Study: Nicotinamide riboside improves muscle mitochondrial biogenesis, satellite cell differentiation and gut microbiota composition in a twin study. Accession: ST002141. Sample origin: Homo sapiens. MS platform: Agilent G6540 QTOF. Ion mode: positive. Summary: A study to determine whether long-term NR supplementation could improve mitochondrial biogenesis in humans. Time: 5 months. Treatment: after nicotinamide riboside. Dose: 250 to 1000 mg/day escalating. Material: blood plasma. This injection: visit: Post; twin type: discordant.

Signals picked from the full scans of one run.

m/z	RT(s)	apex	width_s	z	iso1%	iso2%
488.132	379	1.0e3	2	-	-	-
510.113	379	8.5e2	2	-	-	-
499.145	379	8.0e2	2	-	-	-
537.097	379	7.1e2	2	-	-	-
129.066	379	5.8e2	7	-	-	-
337.110	379	5.4e2	2	-	-	-
546.488	379	4.8e2	7	-	-	-
469.391	379	4.7e2	14	-	-	-
521.122	379	4.4e2	2	-	-	-
156.113	379	4.4e2	5	-	-	-
146.081	379	4.4e2	5	-	-	-
155.082	379	3.9e2	3	-	-	-
331.093	379	1.8e3	4	-	-	-
175.083	379	6.7e2	2	-	-	-
540.232	379	6.0e2	2	-	-	-
145.076	379	4.4e2	5	-	-	-
289.288	379	3.8e2	5	-	-	-
359.092	380	1.1e3	5	-	-	-
309.986	380	9.8e2	4	1	34	-
242.021	380	4.1e2	4	-	-	-
358.368	380	3.8e2	16	-	-	-
395.356	381	8.0e2	52	-	-	-
565.561	381	3.8e2	5	-	-	-
237.170	381	4.9e2	6	-	-	-
125.985	381	3.7e2	9	-	-	-
104.071	382	1.9e3	5	-	-	-
190.118	382	1.8e3	3	-	-	-
322.188	382	1.8e3	3	-	-	-
170.128	382	5.9e2	6	-	-	-
223.989	382	4.8e2	5	-	-	-
152.117	382	4.5e2	6	-	-	-
266.225	382	4.5e2	7	-	-	-
188.176	383	2.0e3	3	-	-	-
584.476	383	4.9e2	4	-	-	-
571.460	384	6.3e2	6	-	-	-
708.512	384	4.6e2	4	-	-	-
257.222	384	4.9e2	7	-	-	-
708.503	384	4.3e2	9	-	-	-
87.055	385	2.1e3	3	-	-	-
478.063	385	2.0e3	2	-	-	-
500.043	385	7.2e2	3	-	-	-
1083.000	385	5.0e2	8	1	52	-
1061.017	386	1.9e3	7	1	38	18
130.159	386	1.9e3	9	1	18	-
824.072	386	1.6e3	2	-	-	-
823.066	386	8.7e2	2	-	-	-
116.034	386	7.9e2	2	-	-	-
208.134	386	6.9e2	15	-	-	-
1058.016	386	6.6e2	7	-	-	-
145.076	386	6.1e2	6	-	-	-
247.092	386	5.9e2	3	-	-	-
1404.013	386	5.0e2	4	-	-	-
1036.029	386	1.9e3	5	-	-	-
1383.033	386	1.4e3	5	-	-	-
690.024	386	1.2e3	5	-	-	-
1092.955	386	8.9e2	6	1	60	-
114.055	386	7.6e2	6	-	-	-
1435.955	386	7.0e2	5	-	-	-
302.020	386	6.2e2	8	-	-	-
1434.962	386	4.7e2	5	-	-	-
891.986	386	4.4e2	4	-	-	-
1059.510	386	4.4e2	4	-	-	-
1080.991	386	4.3e2	9	-	-	-
1427.994	386	4.0e2	9	-	-	-
171.147	386	4.0e2	9	-	-	-
185.128	386	3.7e2	6	-	-	-
150.077	387	1.1e3	2	-	-	-
1382.037	387	9.6e2	4	-	-	-
132.066	387	9.6e2	4	-	-	-
1405.013	387	9.1e2	5	1	120	-
786.954	387	7.9e2	7	-	-	-
1035.024	387	7.3e2	4	-	-	-
1090.946	387	6.9e2	6	-	-	-
1381.034	387	6.0e2	4	-	-	-
331.054	387	5.4e2	6	-	-	-
1075.978	387	5.1e2	7	1	76	50
730.976	387	4.5e2	9	-	-	-
1420.985	387	4.2e2	3	1	128	95
285.299	387	4.2e2	6	-	-	-
1436.953	387	1.5e3	5	1	112	91
344.015	387	1.0e3	7	-	-	-
712.999	387	9.1e2	9	-	-	-
227.175	387	8.6e2	21	-	-	-
729.966	387	5.5e2	7	-	-	-
712.008	387	5.2e2	6	-	-	-
235.092	387	5.0e2	4	-	-	-
1132.946	387	4.8e2	4	-	-	-
146.081	388	7.0e2	10	-	-	-
180.087	388	5.9e2	7	-	-	-
746.945	388	5.7e2	7	-	-	-
239.151	388	4.7e2	7	-	-	-
876.012	388	4.1e2	4	-	-	-
486.958	388	3.8e2	6	-	-	-
1059.008	389	1.2e3	7	-	-	-
1091.951	389	9.8e2	7	-	-	-
787.950	389	9.5e2	9	1	41	-
158.155	389	8.6e2	4	-	-	-
370.001	389	5.8e2	13	-	-	-
1074.979	389	4.0e2	4	-	-	-
351.328	389	3.9e2	6	-	-	-
